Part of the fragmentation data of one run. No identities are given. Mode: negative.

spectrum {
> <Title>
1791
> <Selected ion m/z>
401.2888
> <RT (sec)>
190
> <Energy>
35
m/z (Th)           RelativeIntensity
=====================================
112.985            999
202.247            537
270.908            431
331.276            470
333.276            490
337.730            430
}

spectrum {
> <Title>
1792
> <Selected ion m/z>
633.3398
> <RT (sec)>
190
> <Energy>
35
m/z (Th)           RelativeIntensity
=====================================
88.969             795
97.011             810
104.858            785
110.132            899
198.929            779
230.945            999
279.747            829
372.326            923
389.682            808
516.788            831
}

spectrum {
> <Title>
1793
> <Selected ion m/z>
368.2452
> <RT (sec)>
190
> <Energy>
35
m/z (Th)           RelativeIntensity
=====================================
156.998            93
158.987            70
175.964            75
183.050            127
199.044            170
224.076            419
232.137            68
252.186            90
266.013            118
268.066            104
296.097            464
324.092            999
}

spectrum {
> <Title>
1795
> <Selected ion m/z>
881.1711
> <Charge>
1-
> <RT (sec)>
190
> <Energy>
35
m/z (Th)           RelativeIntensity
=====================================
112.058            542
144.879            599
223.027            964
228.846            940
229.138            690
235.741            774
251.952            787
352.937            782
408.920            949
484.007            858
643.739            901
817.300            999
}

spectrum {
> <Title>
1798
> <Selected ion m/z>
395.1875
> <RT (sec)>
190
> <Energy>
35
m/z (Th)           RelativeIntensity
=====================================
77.996             256
92.908             239
100.933            271
116.928            403
174.955            335
206.939            280
362.870            285
395.188            999
}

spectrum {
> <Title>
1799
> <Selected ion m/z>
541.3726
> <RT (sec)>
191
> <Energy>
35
m/z (Th)           RelativeIntensity
=====================================
78.020             848
88.944             779
235.035            924
237.813            999
277.202            878
527.780            993
}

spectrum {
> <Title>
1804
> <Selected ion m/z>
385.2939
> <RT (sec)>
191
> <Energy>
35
m/z (Th)           RelativeIntensity
=====================================
71.883             33
112.985            999
180.912            214
180.972            98
248.899            167
248.959            122
292.884            44
378.143            39
}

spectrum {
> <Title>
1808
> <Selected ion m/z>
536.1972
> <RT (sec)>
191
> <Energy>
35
m/z (Th)           RelativeIntensity
=====================================
162.853            221
225.999            303
226.155            247
358.096            999
461.517            266
490.193            738
490.401            435
}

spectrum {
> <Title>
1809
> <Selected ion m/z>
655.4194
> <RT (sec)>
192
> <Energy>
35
m/z (Th)           RelativeIntensity
=====================================
78.636             102
80.405             94
90.171             99
105.919            91
129.217            104
173.404            999
173.413            184
230.671            101
232.361            109
277.178            168
282.531            97
315.431            97
655.420            374
}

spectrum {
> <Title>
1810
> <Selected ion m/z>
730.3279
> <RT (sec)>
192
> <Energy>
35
m/z (Th)           RelativeIntensity
=====================================
85.094             156
98.931             164
100.934            441
115.921            242
158.975            365
180.196            161
298.233            189
462.288            548
552.337            525
586.582            184
594.381            365
684.436            999
}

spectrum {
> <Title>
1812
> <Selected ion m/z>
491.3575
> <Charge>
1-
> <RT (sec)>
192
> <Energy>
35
m/z (Th)           RelativeIntensity
=====================================
89.024             999
104.976            636
115.091            524
135.115            542
181.789            552
248.142            521
262.078            541
288.935            618
}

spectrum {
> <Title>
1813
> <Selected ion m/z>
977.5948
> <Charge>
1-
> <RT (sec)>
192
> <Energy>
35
m/z (Th)           RelativeIntensity
=====================================
99.108             119
102.964            151
104.931            149
104.934            162
133.887            151
233.811            212
236.171            206
262.303            203
266.035            225
297.702            208
304.711            210
347.814            235
607.378            252
655.419            999
}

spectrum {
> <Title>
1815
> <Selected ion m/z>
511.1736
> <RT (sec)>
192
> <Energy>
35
m/z (Th)           RelativeIntensity
=====================================
102.956            293
112.985            146
279.700            129
315.061            225
333.072            999
417.735            109
438.971            106
465.169            613
}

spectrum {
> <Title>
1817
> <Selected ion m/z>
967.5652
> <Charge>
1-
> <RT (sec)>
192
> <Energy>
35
m/z (Th)           RelativeIntensity
=====================================
97.932             481
100.064            605
117.007            646
122.994            653
125.906            682
136.159            725
142.942            678
154.157            852
172.960            731
404.949            846
544.600            999
}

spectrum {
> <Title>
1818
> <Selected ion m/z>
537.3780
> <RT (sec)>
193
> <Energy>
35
m/z (Th)           RelativeIntensity
=====================================
109.906            107
112.985            188
227.783            101
284.144            119
459.325            999
}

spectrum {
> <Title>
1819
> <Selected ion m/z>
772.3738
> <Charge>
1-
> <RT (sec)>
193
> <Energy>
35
m/z (Th)           RelativeIntensity
=====================================
95.933             137
100.933            582
100.957            139
101.966            136
109.867            177
111.028            191
115.920            324
146.860            192
158.975            469
227.841            219
228.269            223
312.315            291
417.111            267
462.284            642
594.381            999
}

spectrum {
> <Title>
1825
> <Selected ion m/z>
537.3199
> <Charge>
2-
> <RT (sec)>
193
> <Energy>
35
m/z (Th)           RelativeIntensity
=====================================
147.253            103
147.298            204
147.306            366
147.317            370
147.326            173
147.335            175
147.343            115
173.007            100
173.408            831
189.478            113
316.947            206
333.343            118
365.711            137
372.142            128
458.313            135
459.325            999
537.320            174
915.204            122
}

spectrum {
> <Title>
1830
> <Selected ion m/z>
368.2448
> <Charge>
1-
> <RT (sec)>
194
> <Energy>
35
m/z (Th)           RelativeIntensity
=====================================
67.021             104
72.890             87
160.065            100
199.044            389
224.076            493
259.918            102
263.240            107
268.065            230
296.096            490
324.092            999
}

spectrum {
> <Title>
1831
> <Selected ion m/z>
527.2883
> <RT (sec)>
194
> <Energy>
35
m/z (Th)           RelativeIntensity
=====================================
186.928            866
212.985            171
217.208            202
254.915            930
276.784            238
322.842            251
322.903            400
390.889            326
391.233            999
481.281            322
}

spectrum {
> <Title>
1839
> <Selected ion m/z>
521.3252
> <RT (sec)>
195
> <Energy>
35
m/z (Th)           RelativeIntensity
=====================================
106.042            43
112.985            245
163.112            844
180.972            66
248.898            108
248.959            103
267.268            60
316.886            47
316.946            34
384.873            40
391.001            20
460.296            161
475.319            85
477.393            999
}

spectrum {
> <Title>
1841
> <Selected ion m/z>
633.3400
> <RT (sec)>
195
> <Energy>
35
m/z (Th)           RelativeIntensity
=====================================
224.779            984
313.071            880
337.182            975
346.685            918
385.306            999
464.171            951
}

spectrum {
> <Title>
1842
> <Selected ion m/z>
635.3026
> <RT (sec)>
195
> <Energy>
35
m/z (Th)           RelativeIntensity
=====================================
100.933            825
104.986            350
104.991            296
115.920            437
141.962            401
158.975            999
209.000            316
248.159            327
378.230            401
406.190            365
444.051            314
}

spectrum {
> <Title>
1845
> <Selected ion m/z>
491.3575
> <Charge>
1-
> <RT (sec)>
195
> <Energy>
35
m/z (Th)           RelativeIntensity
=====================================
89.024             828
100.933            624
115.920            741
118.957            597
135.871            486
170.193            535
283.262            999
308.309            568
487.578            560
}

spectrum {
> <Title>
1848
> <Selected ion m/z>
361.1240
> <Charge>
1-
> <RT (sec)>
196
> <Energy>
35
m/z (Th)           RelativeIntensity
=====================================
61.988             999
70.041             80
77.977             69
105.908            74
}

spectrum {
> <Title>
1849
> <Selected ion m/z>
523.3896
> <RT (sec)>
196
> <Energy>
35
m/z (Th)           RelativeIntensity
=====================================
163.112            606
164.116            421
233.181            284
271.913            254
361.798            311
477.357            404
479.400            999
}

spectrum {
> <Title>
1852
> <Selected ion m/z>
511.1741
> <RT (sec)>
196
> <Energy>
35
m/z (Th)           RelativeIntensity
=====================================
97.918             143
102.956            520
112.985            225
201.861            167
228.015            150
238.870            344
238.931            265
333.071            999
371.394            162
434.239            162
436.303            213
465.168            870
485.029            151
505.729            160
}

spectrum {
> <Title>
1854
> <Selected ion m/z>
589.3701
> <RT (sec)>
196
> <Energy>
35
m/z (Th)           RelativeIntensity
=====================================
81.989             169
105.945            152
112.985            999
132.953            157
139.976            183
163.112            292
180.972            185
233.789            182
248.899            641
248.959            474
316.884            376
316.946            464
384.874            417
477.392            630
583.992            174
589.371            318
}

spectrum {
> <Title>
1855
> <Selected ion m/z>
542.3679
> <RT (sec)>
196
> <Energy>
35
m/z (Th)           RelativeIntensity
=====================================
92.962             904
107.113            755
295.756            999
317.017            825
356.271            913
}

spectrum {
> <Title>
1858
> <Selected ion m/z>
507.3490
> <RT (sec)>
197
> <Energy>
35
m/z (Th)           RelativeIntensity
=====================================
96.960             72
112.985            85
242.158            77
275.853            80
292.041            80
337.131            74
397.275            80
492.683            82
507.350            999
}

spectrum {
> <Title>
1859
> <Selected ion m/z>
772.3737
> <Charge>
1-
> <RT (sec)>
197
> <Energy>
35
m/z (Th)           RelativeIntensity
=====================================
88.949             200
100.933            815
105.864            235
115.920            536
142.941            283
158.975            968
337.253            357
369.910            394
462.285            825
508.893            407
594.384            690
726.477            999
}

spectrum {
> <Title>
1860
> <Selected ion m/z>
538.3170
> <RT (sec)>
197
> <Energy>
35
m/z (Th)           RelativeIntensity
=====================================
75.078             469
83.118             467
100.933            612
115.920            677
129.975            648
139.033            458
158.975            923
194.245            450
201.918            565
452.731            531
460.329            999
484.312            493
}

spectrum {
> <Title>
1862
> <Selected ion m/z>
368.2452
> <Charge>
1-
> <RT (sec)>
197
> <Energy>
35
m/z (Th)           RelativeIntensity
=====================================
104.937            129
135.134            99
156.997            151
157.849            94
165.906            108
181.034            142
199.044            357
224.076            675
251.997            134
257.786            125
259.054            141
266.014            146
268.065            269
296.097            576
297.097            112
324.092            999
}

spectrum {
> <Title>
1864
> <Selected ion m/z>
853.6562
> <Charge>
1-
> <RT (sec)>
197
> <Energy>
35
m/z (Th)           RelativeIntensity
=====================================
93.083             122
96.960             165
117.910            186
163.112            401
167.047            223
195.970            262
303.037            278
303.132            308
477.394            999
521.383            388
827.349            287
}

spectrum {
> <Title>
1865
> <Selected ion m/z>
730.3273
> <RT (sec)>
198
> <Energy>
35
m/z (Th)           RelativeIntensity
=====================================
95.909             215
100.933            505
115.920            360
158.975            518
261.035            249
279.322            230
281.082            251
462.288            904
552.339            711
594.387            537
665.327            247
684.435            999
}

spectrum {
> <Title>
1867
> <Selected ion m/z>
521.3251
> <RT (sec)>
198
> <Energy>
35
m/z (Th)           RelativeIntensity
=====================================
105.008            24
106.042            66
112.985            283
163.112            934
180.912            48
180.972            27
248.898            107
248.959            111
267.268            66
288.902            33
316.885            44
316.946            50
332.848            30
384.873            77
419.131            26
460.296            347
475.319            244
477.393            999
}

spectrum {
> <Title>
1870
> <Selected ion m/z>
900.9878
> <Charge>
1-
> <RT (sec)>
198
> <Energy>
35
m/z (Th)           RelativeIntensity
=====================================
95.107             203
126.890            299
158.142            262
208.842            378
370.289            418
713.937            406
900.987            999
}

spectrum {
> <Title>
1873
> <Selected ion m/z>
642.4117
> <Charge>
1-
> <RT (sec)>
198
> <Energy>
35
m/z (Th)           RelativeIntensity
=====================================
131.998            203
140.011            187
140.960            192
160.836            189
188.186            238
214.048            999
261.076            192
261.194            225
321.148            203
401.983            220
455.236            178
506.323            274
580.258            196
596.374            345
}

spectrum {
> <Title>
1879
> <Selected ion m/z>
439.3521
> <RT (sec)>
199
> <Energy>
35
m/z (Th)           RelativeIntensity
=====================================
67.727             94
72.147             103
73.782             109
76.376             89
77.290             96
89.277             98
122.584            107
124.333            102
142.459            132
173.405            999
173.413            235
193.433            108
201.429            106
204.353            112
260.492            100
302.965            116
}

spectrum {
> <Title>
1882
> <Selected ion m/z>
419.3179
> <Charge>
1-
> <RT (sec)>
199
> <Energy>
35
m/z (Th)           RelativeIntensity
=====================================
89.024             999
93.861             210
101.861            208
115.907            269
148.956            399
164.887            213
284.930            254
357.282            380
}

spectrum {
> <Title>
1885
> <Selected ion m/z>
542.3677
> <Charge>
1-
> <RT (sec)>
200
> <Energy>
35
m/z (Th)           RelativeIntensity
=====================================
105.003            930
123.999            906
157.052            874
444.055            969
451.814            999
}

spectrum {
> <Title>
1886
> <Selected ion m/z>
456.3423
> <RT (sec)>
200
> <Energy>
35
m/z (Th)           RelativeIntensity
=====================================
210.032            319
245.011            360
392.236            999
410.247            649
}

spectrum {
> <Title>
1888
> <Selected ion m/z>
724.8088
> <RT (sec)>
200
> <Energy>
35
m/z (Th)           RelativeIntensity
=====================================
89.920             530
98.955             475
101.874            638
101.882            441
112.985            875
248.900            930
316.887            999
414.421            518
489.692            600
}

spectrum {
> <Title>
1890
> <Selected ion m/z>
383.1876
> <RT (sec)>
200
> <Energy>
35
m/z (Th)           RelativeIntensity
=====================================
84.938             37
99.925             109
100.933            83
110.103            32
115.920            73
116.928            501
178.896            46
246.884            46
383.188            999
}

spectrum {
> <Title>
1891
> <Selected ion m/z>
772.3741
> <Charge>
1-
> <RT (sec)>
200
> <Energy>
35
m/z (Th)           RelativeIntensity
=====================================
100.933            387
104.013            86
115.920            115
158.975            498
240.114            155
265.087            155
272.237            159
462.285            999
594.381            842
726.479            711
}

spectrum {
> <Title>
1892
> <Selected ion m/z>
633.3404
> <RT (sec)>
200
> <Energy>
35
m/z (Th)           RelativeIntensity
=====================================
86.046             853
157.906            996
245.185            881
269.824            897
286.119            952
328.199            993
609.032            999
}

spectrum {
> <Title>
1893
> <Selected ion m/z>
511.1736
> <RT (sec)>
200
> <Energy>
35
m/z (Th)           RelativeIntensity
=====================================
102.956            269
113.131            62
184.042            71
225.999            132
228.014            122
238.931            163
260.881            87
298.042            62
309.834            82
315.061            318
333.072            999
392.045            66
465.168            699
}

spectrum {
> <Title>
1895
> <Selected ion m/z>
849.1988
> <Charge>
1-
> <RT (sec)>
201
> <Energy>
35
m/z (Th)           RelativeIntensity
=====================================
115.957            488
118.148            840
119.863            584
126.151            572
152.859            628
194.873            690
223.027            999
234.142            703
287.352            789
306.925            899
387.757            853
638.346            926
}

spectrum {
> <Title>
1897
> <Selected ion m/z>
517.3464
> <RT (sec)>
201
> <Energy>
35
m/z (Th)           RelativeIntensity
=====================================
99.854             333
112.985            798
113.876            363
123.849            353
131.871            396
136.952            388
176.900            379
233.015            452
244.887            441
266.877            492
280.807            309
283.272            364
312.999            455
341.307            551
394.308            365
419.351            999
}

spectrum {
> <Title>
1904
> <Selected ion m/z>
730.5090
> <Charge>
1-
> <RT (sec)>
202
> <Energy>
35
m/z (Th)           RelativeIntensity
=====================================
90.126             58
104.941            82
148.931            54
276.250            57
281.250            76
283.265            623
284.268            341
375.240            85
402.683            68
447.279            129
462.288            785
480.300            88
552.339            619
554.316            70
594.385            497
684.436            999
}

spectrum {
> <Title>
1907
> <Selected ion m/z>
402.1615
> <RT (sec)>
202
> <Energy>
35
m/z (Th)           RelativeIntensity
=====================================
99.925             148
118.899            171
119.907            71
135.902            113
155.951            53
285.908            56
366.185            273
402.162            999
}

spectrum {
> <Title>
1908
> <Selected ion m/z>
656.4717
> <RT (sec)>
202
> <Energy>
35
m/z (Th)           RelativeIntensity
=====================================
105.936            763
218.828            785
261.791            957
266.867            831
358.277            887
455.016            999
497.449            846
}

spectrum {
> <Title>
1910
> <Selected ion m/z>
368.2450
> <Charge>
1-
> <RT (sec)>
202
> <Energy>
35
m/z (Th)           RelativeIntensity
=====================================
61.988             229
125.958            100
142.945            93
183.050            150
199.044            189
224.076            540
236.962            121
252.107            112
268.065            197
296.097            477
324.092            999
338.020            98
}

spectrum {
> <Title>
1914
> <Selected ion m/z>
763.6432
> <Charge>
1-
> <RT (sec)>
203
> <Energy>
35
m/z (Th)           RelativeIntensity
=====================================
136.052            59
137.060            64
151.076            83
215.782            56
217.941            60
238.830            58
256.953            57
283.263            582
300.695            58
341.304            213
373.812            64
408.402            66
419.351            572
479.372            144
600.220            69
627.519            999
703.535            88
717.568            459
}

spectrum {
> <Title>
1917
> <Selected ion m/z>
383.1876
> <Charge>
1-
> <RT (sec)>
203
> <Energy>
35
m/z (Th)           RelativeIntensity
=====================================
84.938             37
99.925             113
100.933            77
115.920            47
116.928            388
253.252            13
321.188            15
339.198            34
353.177            18
365.175            8
371.188            18
383.188            999
}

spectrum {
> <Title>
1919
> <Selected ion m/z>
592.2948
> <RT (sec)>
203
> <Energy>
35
m/z (Th)           RelativeIntensity
=====================================
118.844            50
226.019            107
251.998            179
266.012            49
283.246            45
283.263            208
448.290            57
462.270            58
488.248            94
548.306            223
592.295            999
}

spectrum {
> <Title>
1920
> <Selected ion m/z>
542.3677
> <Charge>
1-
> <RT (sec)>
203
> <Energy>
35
m/z (Th)           RelativeIntensity
=====================================
83.968             648
91.028             666
247.165            999
256.298            689
372.681            793
404.445            678
424.452            718
}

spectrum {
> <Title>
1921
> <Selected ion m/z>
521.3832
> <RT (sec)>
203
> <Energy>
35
m/z (Th)           RelativeIntensity
=====================================
102.965            48
112.985            999
163.112            310
180.912            115
180.972            132
248.899            416
248.959            406
285.729            54
288.900            81
316.886            175
316.946            133
338.878            76
384.873            181
460.297            199
475.320            90
477.394            395
}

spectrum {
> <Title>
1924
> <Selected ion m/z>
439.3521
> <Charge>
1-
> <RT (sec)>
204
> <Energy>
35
m/z (Th)           RelativeIntensity
=====================================
75.928             399
223.025            547
233.064            571
351.248            467
353.954            428
393.346            999
}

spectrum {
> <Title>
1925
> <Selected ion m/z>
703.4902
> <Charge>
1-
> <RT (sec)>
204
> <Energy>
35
m/z (Th)           RelativeIntensity
=====================================
83.114             690
104.993            999
104.997            850
163.012            817
231.267            718
255.233            801
}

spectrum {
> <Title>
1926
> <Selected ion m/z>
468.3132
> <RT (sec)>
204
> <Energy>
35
m/z (Th)           RelativeIntensity
=====================================
104.982            37
139.121            26
186.182            32
261.042            31
283.263            999
294.762            33
383.188            78
422.452            31
427.430            29
432.427            31
}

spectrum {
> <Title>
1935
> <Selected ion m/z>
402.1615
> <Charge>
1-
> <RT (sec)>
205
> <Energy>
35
m/z (Th)           RelativeIntensity
=====================================
70.959             35
99.925             178
118.899            162
129.975            60
135.901            98
143.060            41
254.949            37
366.185            223
402.162            999
}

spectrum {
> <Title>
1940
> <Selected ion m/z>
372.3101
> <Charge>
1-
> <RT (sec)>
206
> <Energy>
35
m/z (Th)           RelativeIntensity
=====================================
105.002            815
154.088            854
191.133            808
258.943            779
281.252            790
325.123            999
348.305            815
}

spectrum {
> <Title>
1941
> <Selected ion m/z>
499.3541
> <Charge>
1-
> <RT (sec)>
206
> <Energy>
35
m/z (Th)           RelativeIntensity
=====================================
84.649             204
85.665             225
91.297             220
91.672             240
173.402            999
173.411            563
215.837            225
393.757            235
415.297            252
}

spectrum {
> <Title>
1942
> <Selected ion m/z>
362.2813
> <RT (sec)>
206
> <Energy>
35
m/z (Th)           RelativeIntensity
=====================================
61.988             999
75.876             224
88.969             236
96.959             357
117.009            241
304.114            271
}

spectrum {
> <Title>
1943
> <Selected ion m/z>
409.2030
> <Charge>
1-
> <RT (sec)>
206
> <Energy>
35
m/z (Th)           RelativeIntensity
=====================================
69.042             23
83.884             21
84.938             34
99.925             97
100.933            46
115.920            24
116.928            287
170.808            20
173.821            19
180.913            20
262.864            27
391.233            39
397.202            30
409.203            999
}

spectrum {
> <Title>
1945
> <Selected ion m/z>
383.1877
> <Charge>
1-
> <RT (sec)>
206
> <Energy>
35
m/z (Th)           RelativeIntensity
=====================================
84.938             27
99.925             99
100.933            56
115.920            47
116.928            337
253.253            7
321.187            9
339.198            30
353.177            16
371.187            26
383.188            999
}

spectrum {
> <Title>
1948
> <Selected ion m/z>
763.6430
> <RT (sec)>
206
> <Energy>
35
m/z (Th)           RelativeIntensity
=====================================
91.104             33
93.035             39
93.972             31
116.858            43
125.056            47
137.146            51
195.005            67
281.255            70
418.189            70
453.513            64
503.418            93
627.518            999
717.568            522
}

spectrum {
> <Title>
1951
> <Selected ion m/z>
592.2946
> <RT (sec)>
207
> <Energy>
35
m/z (Th)           RelativeIntensity
=====================================
199.218            105
212.241            121
251.998            150
283.263            248
382.442            123
402.762            113
548.304            246
592.295            999
}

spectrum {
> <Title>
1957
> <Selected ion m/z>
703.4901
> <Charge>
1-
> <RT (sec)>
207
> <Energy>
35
m/z (Th)           RelativeIntensity
=====================================
90.127             786
117.879            817
134.132            908
172.066            873
187.200            891
211.228            867
283.264            930
329.917            842
360.823            809
434.233            831
512.995            999
515.517            902
682.274            821
}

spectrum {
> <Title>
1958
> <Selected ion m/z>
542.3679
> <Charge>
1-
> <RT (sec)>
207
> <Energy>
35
m/z (Th)           RelativeIntensity
=====================================
78.094             687
85.940             721
96.114             759
99.124             724
104.888            642
104.893            999
158.046            814
359.114            790
400.972            981
424.843            790
}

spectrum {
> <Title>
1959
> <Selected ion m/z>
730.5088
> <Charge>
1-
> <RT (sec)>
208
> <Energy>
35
m/z (Th)           RelativeIntensity
=====================================
100.933            131
126.064            83
158.976            95
165.041            435
234.929            87
256.085            82
269.784            84
283.265            289
284.268            106
325.221            92
330.219            91
375.239            179
384.408            85
455.858            108
462.288            827
552.338            897
594.387            669
684.436            999
}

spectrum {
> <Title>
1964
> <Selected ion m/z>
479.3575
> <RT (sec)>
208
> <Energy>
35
m/z (Th)           RelativeIntensity
=====================================
98.003             43
109.065            45
123.044            49
127.076            48
136.052            104
137.060            593
151.076            115
155.071            69
165.091            74
193.086            138
281.283            94
323.293            42
341.305            533
419.351            999
433.292            78
433.373            38
461.359            40
479.356            304
}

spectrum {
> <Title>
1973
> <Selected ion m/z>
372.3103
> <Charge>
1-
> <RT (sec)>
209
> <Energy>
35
m/z (Th)           RelativeIntensity
=====================================
83.174             127
104.305            150
114.485            159
119.366            131
129.679            140
130.500            151
152.982            165
154.777            142
173.407            999
}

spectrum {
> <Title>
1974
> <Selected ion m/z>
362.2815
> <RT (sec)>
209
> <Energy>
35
m/z (Th)           RelativeIntensity
=====================================
61.988             999
93.982             430
100.004            430
147.987            501
159.177            410
}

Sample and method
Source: Homo sapiens
Mass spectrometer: Obitrap ID-X Tribrid
Material: tibial bone
Method: HILIC, negative ESI, metabolomics
Time: 2-10 days (fresh, pre-placement)
Decomposition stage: Fresh
Clinical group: deceased body donor
Dataset: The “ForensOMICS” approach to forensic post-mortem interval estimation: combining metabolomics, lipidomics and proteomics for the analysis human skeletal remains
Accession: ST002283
